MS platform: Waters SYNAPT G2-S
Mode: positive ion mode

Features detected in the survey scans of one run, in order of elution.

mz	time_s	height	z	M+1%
568.782	282	1.3e3	-	-
414.896	282	1.3e3	-	-
602.777	282	1.0e3	-	-
662.787	282	9.7e2	-	-
708.825	282	8.8e2	-	-
570.778	282	8.1e2	-	-
504.797	282	7.5e2	-	-
506.800	282	7.1e2	-	-
593.839	282	6.6e2	-	-
808.807	282	6.6e2	-	-
486.833	282	6.3e2	-	-
308.849	282	6.1e2	-	-
588.857	282	5.8e2	-	-
811.749	282	5.7e2	1	81
768.730	282	5.0e2	-	-
472.803	282	4.8e2	-	-
318.917	282	4.7e2	-	-
693.814	282	4.6e2	-	-
762.763	282	4.4e2	-	-
374.825	282	4.4e2	-	-
604.775	283	1.0e3	-	-
798.723	283	9.8e2	-	-
612.805	283	7.3e2	-	-
800.725	283	7.2e2	-	-
710.824	283	6.0e2	-	-
139.942	283	5.8e2	-	-
700.749	283	5.7e2	-	-
810.759	283	5.0e2	-	-
318.878	283	4.1e2	-	-
564.812	284	6.6e2	-	-
225.968	284	5.1e2	-	-
337.893	284	5.0e2	-	-
664.787	284	4.3e2	-	-
140.936	285	8.4e2	-	-
514.831	285	8.3e2	-	-
614.802	285	4.0e2	-	-
614.807	287	5.3e2	-	-
495.861	287	3.7e2	-	-
806.802	290	1.3e3	-	-
602.778	290	1.2e3	-	-
470.804	290	9.7e2	-	-
504.801	290	7.9e2	-	-
691.815	290	7.8e2	-	-
662.791	290	6.3e2	-	-
808.758	290	5.2e2	-	-
784.812	290	4.9e2	-	-
702.742	290	4.6e2	-	-
765.737	290	4.4e2	-	-
702.839	290	3.9e2	-	-
670.756	290	3.9e2	-	-
372.827	291	1.0e3	-	-
132.102	291	8.1e2	-	-
299.911	291	6.8e2	-	-
394.902	291	6.5e2	-	-
490.885	291	6.4e2	-	-
250.982	291	4.3e2	-	-
416.893	291	4.1e2	-	-
488.834	291	3.8e2	-	-
667.759	291	3.7e2	-	-
397.885	291	3.5e2	-	-
296.029	292	1.0e3	-	-
294.929	292	9.3e2	-	-
779.142	292	9.1e2	-	-
242.079	292	5.1e2	-	-
179.981	292	5.0e2	-	-
201.933	293	1.4e3	-	-
279.110	293	6.8e2	-	-
707.125	293	4.2e2	-	-
281.090	294	5.5e2	-	-
307.045	295	6.1e2	-	-
279.092	295	4.1e2	-	-
124.086	295	3.5e2	-	-
212.068	296	1.1e3	-	-
550.626	296	8.7e2	-	-
282.066	296	6.5e2	-	-
160.901	296	5.2e2	-	-
199.056	296	4.6e2	-	-
611.181	296	3.5e2	-	-
486.502	297	1.4e3	1	45
779.148	299	1.5e3	1	71
833.237	299	6.3e2	-	-
376.931	299	5.5e2	-	-
240.268	300	1.6e3	-	-
174.112	300	8.3e2	-	-
146.117	300	4.4e2	-	-
832.247	300	4.3e2	-	-
612.182	300	3.6e2	-	-
137.071	301	5.8e2	-	-
268.299	302	1.2e3	1	24
684.199	302	1.1e3	-	-
705.130	302	8.6e2	1	60
251.137	302	5.6e2	-	-
112.112	302	4.6e2	-	-
761.223	302	4.1e2	-	-
439.171	303	8.2e2	-	-
182.079	303	6.9e2	-	-
834.235	303	6.3e2	-	-
239.138	303	4.5e2	-	-
515.536	304	1.1e3	-	-
249.024	304	9.3e2	-	-
